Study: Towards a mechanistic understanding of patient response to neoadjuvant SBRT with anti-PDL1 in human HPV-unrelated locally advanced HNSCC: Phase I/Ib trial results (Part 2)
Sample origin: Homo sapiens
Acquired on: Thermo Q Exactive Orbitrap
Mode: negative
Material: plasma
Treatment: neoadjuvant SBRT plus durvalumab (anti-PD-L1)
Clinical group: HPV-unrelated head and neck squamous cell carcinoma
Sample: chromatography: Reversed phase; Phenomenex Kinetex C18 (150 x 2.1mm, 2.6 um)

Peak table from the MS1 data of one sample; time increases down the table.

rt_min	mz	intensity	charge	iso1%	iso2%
0.94	351.997	1.5e4	-	-	-
0.94	352.997	1.4e4	-	-	-
0.94	159.014	1.3e4	-	-	-
0.94	132.981	1.3e4	-	-	-
0.94	178.902	1.2e4	-	-	-
0.94	118.931	7.5e3	-	-	-
0.94	199.133	7.5e3	-	-	-
0.94	207.946	7.1e3	-	-	-
0.94	171.946	6.4e3	-	-	-
0.95	135.893	1.0e5	-	-	-
0.95	132.899	4.8e4	-	-	-
0.95	194.905	2.5e4	-	-	-
0.95	188.905	1.7e4	-	-	-
0.95	341.999	1.6e4	-	-	-
0.95	76.968	1.4e4	-	-	-
0.95	349.005	1.3e4	-	-	-
0.95	131.035	1.0e4	-	-	-
0.95	138.889	9.9e3	-	-	-
0.95	150.946	7.4e3	-	-	-
0.95	144.110	6.1e3	-	-	-
0.96	132.943	7.8e3	-	-	-
0.96	109.003	2.0e4	-	-	-
0.96	147.030	1.4e4	-	-	-
0.96	79.016	6.4e3	-	-	-
0.98	91.029	1.5e5	-	-	-
0.98	154.025	5.3e3	-	-	-
0.99	161.011	9.6e3	-	-	-
0.99	151.025	5.8e3	-	-	-
1.01	144.029	7.6e3	-	-	-
1.01	171.946	4.7e3	-	-	-
1.02	131.035	1.3e4	-	-	-
1.02	345.000	2.1e4	-	-	-
1.02	132.945	5.9e3	-	-	-
1.02	125.023	5.5e3	-	-	-
1.02	306.960	5.2e3	-	-	-
1.03	151.061	7.5e3	-	-	-
1.03	140.001	7.0e3	-	-	-
1.03	365.003	4.5e3	-	-	-
1.03	147.055	4.2e3	-	-	-
1.04	95.979	9.7e3	-	-	-
1.05	117.044	5.1e3	-	-	-
1.07	207.105	6.6e3	-	-	-
1.07	143.034	6.2e3	-	-	-
1.07	111.044	5.9e3	-	-	-
1.07	169.122	5.2e3	-	-	-
1.07	134.071	4.8e3	-	-	-
1.07	162.967	4.0e4	-	-	-
1.07	123.019	3.2e4	-	-	-
1.07	102.987	1.3e4	-	-	-
1.07	152.938	1.0e4	-	-	-
1.07	96.976	9.1e3	-	-	-
1.07	94.040	8.9e3	-	-	-
1.07	115.002	8.1e3	-	-	-
1.07	153.066	7.3e3	-	-	-
1.07	165.041	7.2e3	-	-	-
1.07	140.070	6.5e3	-	-	-
1.07	123.038	6.2e3	-	-	-
1.07	192.077	4.8e3	-	-	-
1.08	144.998	2.5e4	-	-	-
1.08	353.995	7.4e3	-	-	-
1.08	176.969	6.4e3	-	-	-
1.08	266.834	5.2e3	-	-	-
1.08	168.077	4.6e3	-	-	-
1.09	144.019	7.5e3	-	-	-
1.09	106.003	5.4e3	-	-	-
1.09	377.005	4.9e3	-	-	-
1.10	359.098	1.3e5	1	16	-
1.10	131.035	1.3e4	-	-	-
1.10	189.006	8.9e3	-	-	-
1.10	176.046	5.2e3	-	-	-
1.10	219.175	4.8e3	-	-	-
1.10	167.056	4.5e3	-	-	-
1.12	136.014	1.6e4	-	-	-
1.12	107.011	1.3e4	-	-	-
1.12	79.016	8.3e3	-	-	-
1.12	145.014	7.0e3	-	-	-
1.13	132.019	1.1e4	-	-	-
1.13	177.077	5.0e3	-	-	-
1.13	148.014	4.5e3	-	-	-
1.13	147.019	4.9e3	-	-	-
1.13	216.853	4.8e3	-	-	-
1.13	158.089	3.9e3	-	-	-
1.14	130.982	3.2e4	-	-	-
1.14	174.946	8.0e3	-	-	-
1.14	226.965	6.8e3	-	-	-
1.14	248.033	4.9e3	-	-	-
1.15	96.027	7.1e3	-	-	-
1.15	120.953	6.8e3	-	-	-
1.15	306.960	5.7e3	-	-	-
1.15	109.998	5.4e3	-	-	-
1.15	196.894	5.3e3	-	-	-
1.15	127.995	5.0e3	-	-	-
1.15	123.007	4.1e3	-	-	-
1.17	214.948	6.6e3	-	-	-
1.17	203.022	5.0e3	-	-	-
1.19	246.939	5.6e3	-	-	-
1.19	168.077	4.5e3	-	-	-
1.19	169.122	4.2e3	-	-	-
1.19	97.003	4.6e4	-	-	-
1.19	66.008	4.2e4	-	-	-
1.19	118.003	2.2e4	-	-	-
1.19	131.035	1.5e4	-	-	-
1.19	121.998	1.3e4	-	-	-
1.19	98.011	1.1e4	-	-	-
1.19	143.034	5.2e3	-	-	-
1.20	90.008	6.4e4	-	-	-
1.20	99.990	4.6e4	-	-	-
1.20	80.000	4.2e4	-	-	-
1.20	83.000	1.1e4	-	-	-
1.20	222.976	5.7e3	-	-	-
1.20	158.046	4.5e3	-	-	-
1.20	353.996	4.4e3	-	-	-
1.21	106.003	5.5e3	-	-	-
1.21	139.039	5.3e3	-	-	-
1.21	189.974	5.2e3	-	-	-
1.21	170.081	4.8e3	-	-	-
1.21	135.038	3.9e3	-	-	-
1.22	124.014	5.6e4	-	-	-
1.22	120.019	3.6e4	-	-	-
1.22	94.003	2.6e4	-	-	-
1.22	107.995	1.2e4	-	-	-
1.22	133.014	5.1e3	-	-	-
1.23	121.003	9.1e3	-	-	-
1.23	124.998	7.5e3	-	-	-
1.23	83.995	5.4e3	-	-	-
1.23	106.016	5.1e3	-	-	-
1.23	109.014	5.0e3	-	-	-
1.24	139.014	9.2e3	-	-	-
1.24	144.110	5.9e3	-	-	-
1.24	176.046	5.8e3	-	-	-
1.24	91.029	1.8e5	-	-	-
1.24	106.927	1.4e4	-	-	-
1.24	204.063	1.2e4	-	-	-
1.24	131.035	1.0e4	-	-	-
1.24	182.056	9.4e3	-	-	-
1.24	98.954	9.0e3	-	-	-
1.24	240.981	6.3e3	-	-	-
1.24	125.023	5.9e3	-	-	-
1.24	173.056	5.5e3	-	-	-
1.24	76.011	5.3e3	-	-	-
1.24	192.077	5.1e3	-	-	-
1.24	153.867	4.9e3	-	-	-
1.24	257.925	4.7e3	-	-	-
1.25	155.001	3.1e4	-	-	-
1.25	222.955	8.6e3	-	-	-
1.25	118.013	7.5e3	-	-	-
1.25	144.029	6.6e3	-	-	-
1.25	222.030	6.5e3	-	-	-
1.25	108.027	4.7e3	-	-	-
1.25	248.033	4.6e3	-	-	-
1.25	174.969	4.4e3	-	-	-
1.26	208.960	1.3e4	-	-	-
1.26	243.909	1.1e4	-	-	-
1.26	266.834	7.3e3	-	-	-
1.26	150.001	6.4e3	-	-	-
1.26	264.836	6.1e3	-	-	-
1.26	203.990	5.5e3	-	-	-
1.26	232.921	5.2e3	-	-	-
1.26	146.996	5.0e3	-	-	-
1.26	166.993	4.8e3	-	-	-
1.26	365.003	4.5e3	-	-	-
1.26	240.910	3.7e3	-	-	-
1.27	115.002	7.2e3	-	-	-
1.27	177.077	5.6e3	-	-	-
1.27	196.905	5.4e3	-	-	-
1.27	158.089	5.3e3	-	-	-
1.27	147.055	4.7e3	-	-	-
1.27	128.009	4.4e3	-	-	-
1.29	192.928	1.5e4	-	-	-
1.29	177.041	4.6e3	-	-	-
1.30	154.025	6.2e3	-	-	-
1.30	129.017	6.1e3	-	-	-
1.30	142.061	4.2e3	-	-	-
1.30	115.002	5.1e3	-	-	-
1.32	159.030	8.6e3	-	-	-
1.32	232.975	6.3e3	-	-	-
1.32	377.005	5.6e3	-	-	-
1.33	108.019	8.2e4	-	-	-
1.33	72.992	7.0e4	-	-	-
1.33	93.008	5.2e4	-	-	-
1.33	295.807	3.1e4	-	-	-
1.33	187.097	1.8e4	-	-	-
1.33	96.019	1.7e4	-	-	-
1.33	123.030	9.7e3	-	-	-
1.33	117.044	5.7e3	-	-	-
1.34	146.937	9.9e3	-	-	-
1.34	176.046	6.5e3	-	-	-
1.34	116.042	6.0e3	-	-	-
1.34	201.077	4.6e3	-	-	-
1.34	126.038	4.2e3	-	-	-
1.35	147.044	2.9e4	-	-	-
1.35	131.035	1.3e4	-	-	-
1.36	138.030	2.8e4	-	-	-
1.36	220.960	2.2e4	-	-	-
1.36	207.077	1.1e4	-	-	-
1.36	76.957	5.4e3	-	-	-
1.36	152.885	5.3e3	-	-	-
1.36	109.998	5.1e3	-	-	-
1.36	134.071	5.0e3	-	-	-
1.36	171.076	4.9e3	-	-	-
1.36	131.000	4.3e3	-	-	-
1.36	232.059	3.8e4	-	-	-
1.36	90.932	2.3e4	-	-	-
1.36	176.949	9.8e3	-	-	-
1.36	214.072	6.8e3	-	-	-
1.36	147.920	6.4e3	-	-	-
1.36	96.976	5.7e3	-	-	-
1.36	139.075	4.6e3	-	-	-
1.36	257.925	4.6e3	-	-	-
1.37	91.029	1.8e5	-	-	-
1.37	84.008	8.5e4	-	-	-
1.37	140.985	4.3e4	-	-	-
1.37	103.002	4.0e4	-	-	-
1.37	88.987	3.5e4	-	-	-
1.37	115.014	2.7e4	-	-	-
1.37	293.034	2.7e4	-	-	-
1.37	117.018	2.7e4	-	-	-
1.37	207.941	2.1e4	-	-	-
1.37	150.888	1.9e4	-	-	-
1.37	192.928	1.9e4	-	-	-
1.37	91.930	1.5e4	-	-	-
1.37	190.050	1.4e4	-	-	-
1.37	190.928	1.3e4	-	-	-
1.37	126.018	1.3e4	-	-	-
1.37	85.998	1.0e4	-	-	-
1.37	178.050	8.8e3	-	-	-
1.37	89.924	8.3e3	-	-	-
1.37	218.959	7.9e3	-	-	-
1.37	111.044	7.9e3	-	-	-
1.37	101.974	7.8e3	-	-	-
1.37	115.002	6.4e3	-	-	-
1.37	129.017	6.3e3	-	-	-
1.37	125.054	6.3e3	-	-	-
1.37	142.995	6.1e3	-	-	-
1.37	125.023	6.0e3	-	-	-
1.37	173.117	5.4e3	-	-	-
1.37	102.932	5.3e3	-	-	-
1.37	142.019	5.2e3	-	-	-
1.37	146.071	4.8e3	-	-	-
1.37	240.910	4.3e3	-	-	-
1.37	197.903	4.2e3	-	-	-
1.37	168.077	4.2e3	-	-	-
1.38	146.060	6.8e3	-	-	-
1.38	292.945	6.6e3	-	-	-
1.38	232.921	6.0e3	-	-	-
1.38	167.056	6.0e3	-	-	-
1.38	86.006	4.1e3	-	-	-
1.41	144.019	5.9e3	-	-	-
1.42	176.046	6.3e3	-	-	-
1.42	79.016	5.7e3	-	-	-
1.42	192.964	5.2e3	-	-	-
1.42	177.077	4.5e3	-	-	-
1.42	162.019	4.4e3	-	-	-
1.42	135.038	4.3e3	-	-	-
1.43	182.045	8.5e3	-	-	-
1.43	115.002	5.3e3	-	-	-
1.43	106.003	4.7e3	-	-	-
1.44	204.980	1.8e4	-	-	-
1.44	192.927	1.6e4	-	-	-
1.45	162.030	8.1e3	-	-	-
1.45	205.072	6.2e3	-	-	-
1.45	172.141	5.0e3	-	-	-
1.45	224.938	4.5e3	-	-	-
1.45	102.063	4.3e3	-	-	-
1.45	151.025	4.3e3	-	-	-
1.45	162.055	4.2e3	-	-	-
1.46	131.035	1.1e4	-	-	-
1.47	100.014	3.6e3	-	-	-
1.47	89.034	7.6e3	-	-	-
1.47	129.018	7.0e3	-	-	-
1.47	377.005	4.6e3	-	-	-
1.48	83.012	5.9e3	-	-	-
1.48	171.040	5.6e3	-	-	-
1.48	171.076	5.3e3	-	-	-
1.50	116.971	6.0e3	-	-	-
1.51	201.112	3.9e4	-	-	-
1.51	325.818	6.2e3	-	-	-
1.51	349.005	5.3e3	-	-	-
1.51	144.019	5.0e3	-	-	-
1.51	148.039	5.0e3	-	-	-
1.51	126.934	4.2e3	-	-	-
1.52	176.969	4.0e3	-	-	-
1.54	137.054	7.5e3	-	-	-
1.55	198.839	6.7e4	-	-	-
1.55	226.830	2.0e4	-	-	-
1.55	132.029	1.8e4	-	-	-
1.55	165.836	1.3e4	-	-	-
1.55	156.040	9.6e3	-	-	-
1.55	114.029	9.6e3	-	-	-
1.55	118.931	9.0e3	-	-	-
1.55	154.946	8.5e3	-	-	-
1.55	153.867	7.7e3	-	-	-
1.55	109.028	6.8e3	-	-	-
1.55	169.122	6.6e3	-	-	-
1.55	152.885	5.4e3	-	-	-
1.55	83.049	4.6e3	-	-	-
1.55	158.089	4.4e3	-	-	-
1.55	148.014	3.8e3	-	-	-
1.56	166.899	7.2e3	-	-	-
1.56	130.065	7.1e3	-	-	-
1.56	224.938	5.4e3	-	-	-
1.57	76.011	5.8e3	-	-	-
1.57	231.123	4.9e3	-	-	-
1.57	102.063	4.7e3	-	-	-
1.58	79.016	5.3e3	-	-	-
1.59	146.960	1.4e5	-	-	-
1.59	196.842	1.1e5	-	-	-
1.59	76.986	4.8e4	-	-	-
1.59	188.985	4.1e4	-	-	-
1.59	129.029	3.9e4	-	-	-
1.59	162.967	3.4e4	-	-	-
1.59	118.965	2.9e4	-	-	-
1.59	197.807	2.6e4	-	-	-
1.59	195.810	2.4e4	-	-	-
1.59	197.045	2.4e4	-	-	-
1.59	172.957	2.3e4	-	-	-
1.59	163.839	1.5e4	-	-	-
1.59	199.804	1.5e4	-	-	-
1.59	196.910	1.4e4	-	-	-
1.59	118.898	1.4e4	-	-	-
1.59	115.989	9.0e3	-	-	-
1.59	180.041	8.5e3	-	-	-
1.59	173.117	8.0e3	-	-	-
1.59	115.002	7.8e3	-	-	-
1.59	216.853	7.7e3	-	-	-
1.59	199.097	6.8e3	-	-	-
1.59	121.941	6.6e3	-	-	-
1.59	134.024	5.8e3	-	-	-
1.59	154.086	5.5e3	-	-	-
1.59	172.105	4.7e3	-	-	-
1.59	261.942	4.6e3	-	-	-
1.59	86.006	4.4e3	-	-	-
1.59	201.077	4.3e3	-	-	-
1.59	118.927	4.1e3	-	-	-
1.59	111.019	8.2e4	-	-	-
1.59	141.029	2.6e4	-	-	-
1.59	112.003	1.5e4	-	-	-
1.59	114.038	1.4e4	-	-	-
1.59	204.943	8.9e3	-	-	-
1.59	130.013	6.5e3	-	-	-
1.59	107.925	6.2e3	-	-	-
1.59	108.027	6.1e3	-	-	-
1.59	207.105	6.0e3	-	-	-
1.59	102.932	5.1e3	-	-	-
1.59	218.982	4.5e3	-	-	-
1.59	106.003	4.2e3	-	-	-
1.60	110.023	2.6e4	-	-	-
1.60	299.802	1.9e4	-	-	-
1.60	116.078	8.2e3	-	-	-
1.60	167.045	6.9e3	-	-	-
1.60	158.938	6.0e3	-	-	-
1.60	75.027	4.6e3	-	-	-
1.61	130.050	9.4e3	-	-	-
1.61	149.034	8.0e3	-	-	-
1.61	213.185	7.6e3	-	-	-
1.61	153.066	7.4e3	-	-	-
1.61	104.010	7.1e3	-	-	-
1.61	129.017	6.7e3	-	-	-
1.61	66.016	6.2e3	-	-	-
1.61	146.996	6.0e3	-	-	-
1.61	143.034	5.4e3	-	-	-
1.61	151.014	4.4e3	-	-	-
1.62	73.015	2.0e4	-	-	-
1.62	168.040	1.1e4	-	-	-
1.62	87.027	8.3e3	-	-	-
1.62	97.028	6.5e3	-	-	-
1.62	194.056	6.2e3	-	-	-
1.62	126.934	5.4e3	-	-	-
1.63	76.957	4.8e3	-	-	-
1.63	391.020	4.3e3	-	-	-
1.64	117.029	1.6e4	-	-	-
1.64	128.070	9.0e3	-	-	-
1.64	100.003	7.0e4	-	-	-
1.64	116.034	6.0e4	-	-	-
1.64	101.034	5.0e4	-	-	-
1.64	143.045	2.4e4	-	-	-
1.64	155.045	2.2e4	-	-	-
1.64	136.931	1.4e4	-	-	-
1.64	162.933	1.3e4	-	-	-
1.64	131.045	1.2e4	-	-	-
1.64	153.029	1.2e4	-	-	-
1.64	170.056	1.1e4	-	-	-
1.64	142.025	9.8e3	-	-	-
1.64	76.002	9.0e3	-	-	-
1.64	142.995	8.5e3	-	-	-
1.64	140.001	8.0e3	-	-	-
1.64	205.072	6.5e3	-	-	-
1.64	142.019	6.2e3	-	-	-
1.64	134.071	6.1e3	-	-	-
1.64	154.050	5.8e3	-	-	-
1.64	109.014	5.5e3	-	-	-
1.64	126.038	5.2e3	-	-	-
1.64	173.056	4.8e3	-	-	-
1.64	109.998	4.7e3	-	-	-
1.65	160.976	5.0e4	-	-	-
1.65	206.861	4.1e4	-	-	-
1.65	126.030	2.4e4	-	-	-
1.65	128.045	1.2e4	-	-	-
1.65	159.978	1.1e4	-	-	-
1.65	194.923	1.0e4	-	-	-
